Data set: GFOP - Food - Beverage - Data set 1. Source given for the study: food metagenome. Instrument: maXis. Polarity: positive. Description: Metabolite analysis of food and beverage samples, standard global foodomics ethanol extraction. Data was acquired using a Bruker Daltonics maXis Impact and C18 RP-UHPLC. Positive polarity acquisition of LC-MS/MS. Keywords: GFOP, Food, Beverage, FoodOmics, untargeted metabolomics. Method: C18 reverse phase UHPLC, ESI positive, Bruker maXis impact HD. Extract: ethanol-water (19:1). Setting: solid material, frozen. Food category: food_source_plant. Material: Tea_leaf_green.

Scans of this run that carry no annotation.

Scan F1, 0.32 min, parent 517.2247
175.108 999
158.081 422
129.102 110
176.110 98
387.154 87
130.051 45
159.085 42

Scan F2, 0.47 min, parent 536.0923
153.019 999
195.089 869
401.040 218
364.059 181
154.020 136
419.048 124
383.031 75
437.062 52
171.027 45
249.032 44
405.077 43
196.089 34
420.051 34
423.092 31
513.047 31

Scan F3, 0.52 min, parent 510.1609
166.086 999
120.081 873
153.018 151
167.089 103
121.085 88
131.050 53
149.058 45

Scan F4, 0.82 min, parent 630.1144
465.080 999
287.054 798
275.055 541
425.086 496
447.065 491
127.041 419
263.054 395
139.037 316
329.058 311
179.034 295
443.100 292
481.050 288
327.050 273
307.082 249
299.051 240
151.039 225
305.068 218
245.049 208
257.046 208
297.034 206
466.078 189

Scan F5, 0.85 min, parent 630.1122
465.078 999
139.038 401
425.084 391
257.045 390
327.050 387
447.068 378
329.063 342
275.053 297
179.032 294
499.061 291
287.055 262
127.038 249
263.058 234
288.061 195
299.055 177
466.078 161
297.031 148
277.071 144
307.078 131
462.070 131
279.029 121
203.036 119

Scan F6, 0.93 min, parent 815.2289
188.071 999
205.098 581
305.066 247
443.098 234
287.055 231
127.039 184
307.082 170
263.055 156
425.089 147
275.053 147
139.038 142
317.063 124
189.076 116
146.059 92
444.099 87
179.034 76
611.134 75
299.056 56
288.053 53
151.041 44
308.083 44
289.068 44

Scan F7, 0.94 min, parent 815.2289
188.071 999
205.097 442
443.096 273
305.066 213
287.055 199
127.040 189
307.084 184
275.054 179
425.088 178
139.039 162
189.075 138
317.063 96
179.036 91
206.100 85
263.056 81
611.143 81
276.059 50
151.042 44
299.055 44
444.100 44
146.061 41
181.051 35

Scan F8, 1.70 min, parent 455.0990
139.040 999
365.056 166
347.040 160
227.020 137
329.034 126
215.025 108
123.041 71
209.013 68
165.057 53
243.014 47
257.040 46
245.035 44

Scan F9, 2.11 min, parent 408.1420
241.077 999
232.072 808
217.070 693
320.107 314
235.080 193
204.062 173
166.045 131
223.067 120
175.050 107
287.066 105
195.087 98
210.077 84
273.051 83
153.044 80
144.037 79
194.081 74
195.058 65
269.057 51
149.084 48
251.047 37
218.073 33
196.050 33

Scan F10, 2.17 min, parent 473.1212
315.061 999
297.051 615
84.961 336
102.970 118
316.065 112
279.040 110
195.087 109
298.052 56
241.080 49
287.068 44
301.073 40
283.060 35
269.055 34
317.066 33

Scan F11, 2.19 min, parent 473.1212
315.060 999
297.051 641
84.961 382
195.089 240
279.037 153
298.052 122
102.971 110
316.067 77
301.073 52
315.014 45
120.983 36
163.036 35
299.054 33
287.062 33
283.059 30

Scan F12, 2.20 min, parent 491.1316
269.033 999
195.088 907
313.022 398
163.040 341
251.022 197
267.020 170
295.014 157
270.039 129
285.032 117
353.082 99
250.989 85
196.089 81
273.030 80
297.054 68
287.063 66
425.093 65
164.041 63
271.037 63
138.065 59
314.028 59
143.004 54
268.044 52

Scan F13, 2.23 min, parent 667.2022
315.061 999
297.052 564
622.029 237
279.040 113
316.067 69
195.089 57
473.122 56
298.053 38
623.031 38

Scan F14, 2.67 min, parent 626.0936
623.032 999
624.035 196
622.029 101
541.011 95
540.004 49
277.034 35
478.989 35

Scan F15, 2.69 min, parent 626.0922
623.032 999
624.035 197
622.029 107
541.008 104
478.994 36
540.006 36

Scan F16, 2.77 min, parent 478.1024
147.044 999
465.054 246
119.048 239
148.048 102
345.031 96
237.006 85
255.021 67
91.055 62
357.022 60
327.011 52
365.057 50
153.020 48
218.999 47
363.041 46
393.048 45
349.024 44

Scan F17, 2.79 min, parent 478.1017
147.045 999
119.050 193
153.019 160
148.048 134
465.047 100
363.041 92
255.014 91
393.045 85
375.038 78
345.032 67
347.037 59
447.038 57
247.056 52
327.019 50
357.027 50

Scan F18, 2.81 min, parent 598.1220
257.045 999
449.083 985
483.058 915
409.090 739
247.061 624
139.037 596
311.052 574
465.050 485
287.055 418
431.074 379
275.055 375
297.038 330
127.038 314
313.069 311
163.040 298
291.086 288
271.061 287
375.042 239
289.071 214
259.058 212
357.031 211
301.069 202

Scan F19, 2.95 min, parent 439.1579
439.157 999
202.058 123
150.056 65
123.045 62
185.044 59
153.020 57
138.052 54
147.040 33
179.036 33
272.090 33
165.017 30

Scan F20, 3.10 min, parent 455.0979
139.038 999
365.054 207
347.044 204
227.023 94
140.041 94
329.034 89
245.033 73
123.044 60
317.033 52
273.074 49
348.045 48
209.015 44
239.022 44
225.006 44
179.003 41
366.060 41
197.009 41
303.055 41
252.046 40
321.063 40
215.022 36
310.058 32

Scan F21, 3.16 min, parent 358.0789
147.043 999
119.048 236
257.035 122
239.023 74
148.047 68
161.015 66
91.056 57
189.004 56
153.017 53
170.998 52
120.052 48
169.021 46
143.001 42
124.993 37

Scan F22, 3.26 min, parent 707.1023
139.038 999
289.068 739
363.035 287
685.068 178
515.045 170
345.026 158
290.071 143
163.037 141
381.047 113
205.048 99
547.029 94
497.032 92
151.039 84
153.018 80
389.017 76
377.014 72
140.041 64
327.014 64
516.051 60
667.059 58
347.001 55
407.022 51

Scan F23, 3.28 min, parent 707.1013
139.038 999
289.068 675
363.036 279
345.026 203
515.047 183
205.046 158
290.073 138
685.064 128
153.016 122
163.038 117
497.035 98
140.042 85
327.014 84
151.038 67
381.048 64
547.033 63
686.067 63
255.015 62
377.017 61
179.067 56
533.057 56
389.021 49

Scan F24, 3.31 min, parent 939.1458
481.069 999
482.072 258
139.038 194
289.067 143
483.075 50
151.036 40
685.062 37

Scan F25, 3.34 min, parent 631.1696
165.053 999
139.038 453
333.093 263
177.053 185
315.083 156
485.105 114
166.057 107
153.017 76
334.097 55
147.074 46
140.043 39
629.096 34

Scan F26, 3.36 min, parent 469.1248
469.126 999
317.082 276
139.038 179
153.016 84
318.087 54

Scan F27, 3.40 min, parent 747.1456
250.104 999
262.102 544
289.067 389
287.051 303
139.036 289
400.137 244
570.152 218
205.046 217
127.038 203
251.108 185
247.055 125
288.056 105
301.065 100
305.060 96
123.042 92
425.082 88
179.029 87
285.120 86
151.036 81
259.058 78
401.135 72
409.086 71

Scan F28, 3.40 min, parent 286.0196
139.035 999
163.038 222
263.004 168
203.033 96
153.015 88
187.038 83
205.049 81
213.053 78
258.048 77

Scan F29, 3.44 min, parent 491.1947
165.053 999
317.095 531
175.105 365
158.078 237
123.042 148
207.061 125
318.101 102
147.043 89
166.056 74
129.100 70
139.032 49
153.053 46
317.051 42

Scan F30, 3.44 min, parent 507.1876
333.092 999
165.052 619
139.036 541
334.097 229
175.104 226
181.046 161
163.036 102
158.078 100
166.055 99
177.052 92
153.053 79
223.055 55
315.081 45
195.063 43
189.052 40
153.017 34
129.099 31
140.038 30
335.095 30

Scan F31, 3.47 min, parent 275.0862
139.036 999
107.048 426
149.055 231
145.061 143
191.067 137
140.041 69
173.057 57
117.066 45
103.057 39
131.047 36

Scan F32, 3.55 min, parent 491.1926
165.052 999
317.095 570
175.104 305
158.079 230
123.042 140
318.099 130
166.055 112
207.062 72
147.041 69
153.052 50
129.101 47
195.060 44
176.107 39
411.017 34

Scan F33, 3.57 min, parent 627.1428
319.038 999
624.025 302
320.042 135
303.046 63
303.009 54
153.017 45
321.043 41
625.020 36

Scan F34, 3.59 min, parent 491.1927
165.052 999
317.096 554
175.104 483
158.078 281
123.043 141
318.097 115
147.042 88
153.053 74
129.102 62
153.016 60
166.054 53
139.039 53
207.060 43
177.053 31

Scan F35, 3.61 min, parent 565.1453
563.199 999
379.071 139
427.094 63
139.037 62
273.072 57
493.102 57
409.086 56
337.063 50
380.083 48
325.064 47
445.084 44
185.039 43
410.083 41
397.085 41
511.119 41
203.048 38
481.095 36
433.103 36
204.069 34
349.057 34
421.086 32
457.095 31

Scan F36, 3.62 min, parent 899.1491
287.049 999
153.015 535
299.049 252
425.078 222
409.084 204
288.054 127
271.052 121
275.048 104
283.056 92
151.036 88
426.084 73
123.042 72
139.036 71
289.057 64
579.101 58
331.041 56
263.050 50
410.090 50
154.018 48
272.053 41
300.055 41
427.096 38

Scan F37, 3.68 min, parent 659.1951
165.051 999
333.091 972
175.105 666
485.096 573
315.081 483
139.037 430
153.016 260
177.051 214
334.094 195
486.098 146
158.079 124
166.056 122
316.084 122
195.081 95
129.100 63
176.107 58
130.048 53
489.055 53
297.067 52
205.048 51
181.036 42
178.052 41

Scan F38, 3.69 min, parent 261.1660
131.047 999
103.053 140
202.119 131
132.050 85
201.135 54
114.101 44
261.166 40

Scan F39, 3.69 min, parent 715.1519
287.049 999
147.040 612
231.061 586
275.048 580
273.071 483
123.042 474
393.089 429
285.070 382
255.061 357
151.036 316
107.048 301
409.086 274
167.033 272
245.075 247
257.038 238
139.037 227
119.048 215
153.014 192
286.076 192
288.053 182
179.031 177
243.060 161

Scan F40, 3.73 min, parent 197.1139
138.064 999
195.084 578
133.100 267
110.070 246
123.041 166
105.070 120
107.085 119
179.104 104
139.069 83
109.039 55
93.069 51
161.093 50
119.087 43
109.062 42

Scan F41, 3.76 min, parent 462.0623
139.036 999
123.042 672
303.043 562
241.064 446
153.016 349
273.071 313
244.992 200
226.983 171
365.046 123
163.036 110
347.033 106
263.002 103
329.031 96
151.037 95
221.011 94
147.043 93
140.037 91
304.045 83
215.016 65
347.001 64
124.044 62
365.003 61

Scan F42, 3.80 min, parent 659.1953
165.052 999
175.104 594
139.036 554
333.090 260
315.080 188
158.078 179
177.051 171
485.098 154
166.055 106
176.107 54
140.040 49
486.102 45
334.094 43
153.015 41
129.099 40
316.084 34

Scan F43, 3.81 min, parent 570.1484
250.102 999
262.102 888
205.046 834
177.051 499
139.035 414
217.045 352
327.083 299
400.128 292
189.051 272
355.073 185
263.106 179
238.103 111
251.108 97
178.055 88
206.049 87
153.014 82
273.075 75
163.037 72
328.086 72
309.069 69
123.042 68
337.064 61

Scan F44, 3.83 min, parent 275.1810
131.047 999
202.119 280
103.053 103
132.051 90
275.180 55
201.135 54
128.116 53
273.162 51
123.043 36

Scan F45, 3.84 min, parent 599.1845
287.049 999
153.015 962
288.052 172
154.019 78
315.064 78
249.099 44

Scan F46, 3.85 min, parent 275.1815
131.047 999
202.118 201
103.052 108
139.037 80
273.161 80
132.050 76
123.041 50
201.136 43
275.179 42
203.123 32
128.115 32
144.077 31

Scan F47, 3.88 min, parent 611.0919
139.036 999
153.017 659
289.064 308
303.044 118
140.039 84
290.065 70
151.036 49
154.019 43

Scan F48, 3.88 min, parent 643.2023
317.096 999
175.104 477
165.051 465
469.104 375
123.043 319
177.051 291
299.086 241
318.099 209
158.078 157
149.059 140
153.014 131
470.109 81
166.056 55
129.100 49
300.097 48
176.106 47
178.056 35
124.048 31

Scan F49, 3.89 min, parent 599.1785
158.079 999
307.122 709
262.066 582
295.122 517
216.063 331
153.015 255
250.066 233
429.156 224
287.049 153
384.100 140
123.043 128
261.122 112
296.128 102
263.068 87
308.132 82
317.097 69
139.036 68
251.072 63
288.051 62
151.038 54
430.157 50
385.101 49

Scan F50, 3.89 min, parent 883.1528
153.015 999
271.055 740
409.084 488
287.049 251
393.090 244
283.056 210
123.043 193
331.040 153
151.036 138
259.055 120
154.019 119
410.091 107
272.057 104
289.066 102
563.108 101
421.083 94
255.061 94
299.048 88
247.054 84
273.071 78
139.037 76
579.101 72

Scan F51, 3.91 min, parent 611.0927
139.037 999
153.016 738
289.066 272
151.037 100
140.042 79
303.043 57
163.038 57
290.069 56
154.017 35
271.055 32
179.031 32

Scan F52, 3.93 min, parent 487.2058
487.206 999
335.089 113
355.166 41
139.037 27
336.091 12
252.089 10
181.047 8
261.093 8
195.071 7
203.051 6
275.064 5

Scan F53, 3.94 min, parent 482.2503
153.124 999
135.115 277
335.089 160
154.131 94
145.049 75
195.075 69
252.090 68
355.162 67
97.025 66
107.085 63
153.015 56
115.038 43
127.038 37
133.049 36
85.030 36
261.093 35
81.070 32

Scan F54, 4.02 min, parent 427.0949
139.037 999
107.047 737
153.016 535
140.039 98
108.051 69
257.075 67
151.037 65
149.056 54
275.082 45
154.018 39
191.067 35

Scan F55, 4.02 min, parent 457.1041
123.042 999
139.037 656
167.031 440
151.036 166
124.044 74
168.034 48
140.038 42
273.070 38

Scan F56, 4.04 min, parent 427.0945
139.036 999
107.048 949
153.016 575
149.057 98
140.041 73
108.051 72
151.037 59
257.076 55
191.067 49
154.018 44
275.087 34

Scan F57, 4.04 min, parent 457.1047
123.042 999
139.036 716
167.031 477
151.036 167
124.045 68
140.039 54
168.034 53
273.071 50
147.042 34

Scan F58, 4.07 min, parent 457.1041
139.036 999
123.043 566
167.032 212
151.038 141
140.039 92
153.014 78
147.043 66
455.216 62
163.037 37
168.033 31

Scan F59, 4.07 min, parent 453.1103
139.037 999
147.041 238
123.042 145
163.036 102
289.064 91
151.037 90
153.014 62
167.031 55
140.039 46
290.075 45
205.047 41
288.048 32

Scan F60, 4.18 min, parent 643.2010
165.052 999
175.105 914
149.057 759
123.042 755
317.096 672
177.052 427
158.078 301
469.104 275
299.087 215
153.017 120
318.101 115
166.056 88
178.056 73
470.104 70
150.061 69
124.044 68
176.107 68
129.101 66
300.089 47

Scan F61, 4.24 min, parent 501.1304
147.042 999
163.036 917
148.046 151
139.039 124
119.047 102
164.040 90
145.026 62
319.075 59
499.380 39
246.040 39

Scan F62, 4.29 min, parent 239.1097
211.079 999
196.055 469
154.058 220
126.064 194
152.067 104
139.035 74
183.085 64
212.081 52
239.113 48
153.050 45
167.092 38
125.058 34
85.039 33
138.028 33
210.074 31

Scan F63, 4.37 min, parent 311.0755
156.074 999
156.009 365
108.043 330
92.049 192
311.075 189
245.099 123
154.059 107
173.056 85
155.066 75
218.019 74
157.077 67
141.051 45
230.076 44
127.049 38
